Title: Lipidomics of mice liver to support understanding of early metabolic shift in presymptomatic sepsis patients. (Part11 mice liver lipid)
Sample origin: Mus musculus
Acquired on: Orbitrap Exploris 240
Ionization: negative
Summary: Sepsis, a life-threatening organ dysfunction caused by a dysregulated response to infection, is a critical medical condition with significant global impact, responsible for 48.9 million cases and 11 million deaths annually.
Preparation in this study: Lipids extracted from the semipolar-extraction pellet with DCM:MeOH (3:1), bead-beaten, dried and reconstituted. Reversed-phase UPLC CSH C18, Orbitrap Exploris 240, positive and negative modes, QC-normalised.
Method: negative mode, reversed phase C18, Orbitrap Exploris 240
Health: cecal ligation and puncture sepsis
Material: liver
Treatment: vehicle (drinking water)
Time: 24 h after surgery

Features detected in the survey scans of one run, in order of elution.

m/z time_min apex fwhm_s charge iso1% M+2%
729.492 3.17 7.6e4 7 - - -
518.143 3.19 3.8e5 5 - - -
410.177 3.19 2.7e5 4 1 26 -
522.136 3.19 1.3e5 8 - - -
517.277 3.19 9.7e4 9 - - -
545.272 3.20 1.0e5 5 - - -
521.143 3.20 1.0e5 8 - - -
757.076 3.21 7.7e4 3 - - -
665.136 3.23 3.8e5 3 1 46 28
674.128 3.23 2.2e5 3 1 46 34
657.137 3.23 1.5e5 3 1 51 -
567.088 3.23 1.2e5 3 - - -
681.096 3.24 4.9e5 3 1 56 40
341.049 3.24 3.0e5 6 1 13 -
204.974 3.24 1.3e5 31 - - -
700.020 3.24 1.2e5 3 1 49 77
494.106 3.24 9.6e4 30 - - -
649.129 3.25 3.2e5 6 1 67 -
598.130 3.25 2.5e5 4 1 41 48
203.087 3.25 2.4e5 4 - - -
449.079 3.25 2.2e5 5 1 25 -
623.109 3.25 2.2e5 3 1 57 51
607.137 3.25 1.7e5 5 - - -
720.011 3.25 1.5e5 3 - - -
701.084 3.25 1.5e5 4 1 51 49
608.136 3.25 1.3e5 3 - - -
203.074 3.25 1.3e5 3 - - -
201.071 3.25 1.1e5 4 - - -
693.034 3.25 1.1e5 3 - - -
861.339 3.25 1.1e5 3 1 58 -
609.135 3.25 9.9e4 3 - - -
668.033 3.25 8.1e4 3 - - -
663.995 3.26 2.9e5 3 1 32 -
491.090 3.26 1.1e5 5 - - -
722.008 3.26 9.4e4 3 - - -
887.354 3.26 9.4e4 3 1 88 -
695.111 3.26 9.0e4 3 - - -
736.519 3.27 2.5e5 3 - - -
299.002 3.28 4.0e5 32 - - -
252.997 3.28 1.2e5 31 - - -
